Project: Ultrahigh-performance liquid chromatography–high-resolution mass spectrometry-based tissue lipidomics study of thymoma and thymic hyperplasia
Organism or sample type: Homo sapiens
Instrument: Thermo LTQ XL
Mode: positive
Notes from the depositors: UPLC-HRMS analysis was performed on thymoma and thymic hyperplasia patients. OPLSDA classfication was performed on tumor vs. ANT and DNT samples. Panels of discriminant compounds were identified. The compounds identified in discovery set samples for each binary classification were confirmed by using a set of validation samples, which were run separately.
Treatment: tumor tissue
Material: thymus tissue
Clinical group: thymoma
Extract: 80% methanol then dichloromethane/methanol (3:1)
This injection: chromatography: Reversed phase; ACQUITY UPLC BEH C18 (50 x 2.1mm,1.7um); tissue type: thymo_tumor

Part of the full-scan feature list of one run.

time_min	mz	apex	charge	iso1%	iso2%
10.29	603.525	1.5e4	-	-	-
10.30	604.498	2.2e4	-	-	-
10.30	605.519	1.7e4	-	-	-
10.30	813.835	1.5e4	-	-	-
10.32	745.619	2.3e4	-	-	-
10.32	186.141	1.4e4	-	-	-
10.33	812.678	7.0e4	-	-	-
10.33	794.588	5.4e4	-	-	-
10.33	196.793	3.6e4	-	-	-
10.33	793.567	2.6e4	-	-	-
10.33	603.512	2.4e4	-	-	-
10.35	812.779	2.4e4	-	-	-
10.35	766.533	1.4e4	-	-	-
10.36	782.567	2.9e4	1	51	-
10.36	812.761	2.5e4	-	-	-
10.36	604.508	2.5e4	-	-	-
10.36	744.485	2.3e4	-	-	-
10.38	198.683	2.3e4	-	-	-
10.39	774.631	2.0e4	-	-	-
10.39	774.576	1.6e4	-	-	-
10.41	720.618	5.7e4	1	46	-
10.41	813.551	2.0e4	-	-	-
10.42	746.637	1.0e5	1	47	-
10.42	196.797	3.2e4	-	-	-
10.42	797.649	2.6e4	-	-	-
10.44	747.568	7.5e4	-	-	-
10.44	824.612	7.2e4	1	42	-
10.44	721.557	2.3e4	-	-	-
10.44	774.564	1.5e4	-	-	-
10.44	745.537	1.5e4	-	-	-
10.44	604.517	1.4e4	-	-	-
10.45	771.634	1.8e4	-	-	-
10.47	784.618	5.7e4	1	54	-
10.47	746.512	2.8e4	-	-	-
10.47	746.749	1.9e4	-	-	-
10.47	180.150	1.5e4	-	-	-
10.48	747.629	9.5e4	1	22	-
10.48	746.559	8.6e4	-	-	-
10.48	747.581	8.2e4	-	-	-
10.48	746.689	3.0e4	-	-	-
10.48	603.504	2.1e4	-	-	-
10.48	746.450	1.6e4	3	94	-
10.48	746.416	1.6e4	3	96	-
10.50	720.619	6.4e4	1	44	-
10.50	720.549	3.2e4	-	-	-
10.50	748.650	1.5e4	-	-	-
10.51	720.642	2.5e4	1	42	-
10.51	720.526	2.5e4	1	43	-
10.51	273.493	2.1e4	-	-	-
10.51	198.680	2.1e4	-	-	-
10.51	720.536	2.0e4	1	55	-
10.51	720.659	1.9e4	-	-	-
10.51	797.584	1.7e4	-	-	-
10.51	186.904	1.5e4	-	-	-
10.51	862.570	1.5e4	1	55	-
10.53	768.584	3.9e4	1	47	-
10.53	186.653	3.2e4	2	16	-
10.53	720.653	1.9e4	1	57	-
10.56	746.545	5.9e4	-	-	-
10.56	814.556	3.9e4	-	-	-
10.57	746.529	3.3e4	1	47	-
10.57	801.639	1.4e4	-	-	-
10.57	747.692	1.4e4	-	-	-
10.60	746.654	5.9e4	1	61	-
10.60	746.522	2.4e4	1	64	-
10.60	748.588	2.3e4	-	-	-
10.60	746.455	1.7e4	-	-	-
10.62	747.573	3.8e4	-	-	-
10.62	750.613	3.0e4	-	-	-
10.62	720.633	2.5e4	-	-	-
10.62	796.667	1.8e4	1	49	-
10.63	747.548	1.7e4	1	34	-
10.65	662.559	1.6e4	-	-	-
10.65	756.577	1.4e4	-	-	-
10.66	786.616	1.5e4	-	-	-
10.69	662.571	2.1e4	-	-	-
10.72	688.586	5.8e4	1	42	-
10.72	797.596	2.3e4	-	-	-
10.74	502.291	1.4e5	1	18	-
10.74	810.598	1.0e5	1	40	-
10.74	608.559	3.8e4	1	39	-
10.74	775.626	3.3e4	-	-	-
10.75	734.569	1.0e5	1	38	10
10.75	780.588	3.9e4	1	57	20
10.75	579.580	2.8e4	-	-	-
10.75	480.306	2.1e4	-	-	-
10.77	524.538	2.1e4	1	40	-
10.77	746.658	1.7e4	-	-	-
10.79	686.570	4.0e4	-	-	-
10.79	503.499	3.2e4	-	-	-
10.80	196.793	2.0e4	-	-	-
10.82	820.581	1.8e4	1	51	-
10.85	102.127	1.4e5	1	4	-
10.85	502.496	1.2e5	-	-	-
10.85	817.574	2.1e4	-	-	-
10.85	888.643	1.6e4	1	48	-
10.86	829.666	1.4e4	-	-	-
10.88	746.567	1.6e4	-	-	-
10.89	528.512	4.8e4	1	36	9
10.89	816.572	4.2e4	-	-	-
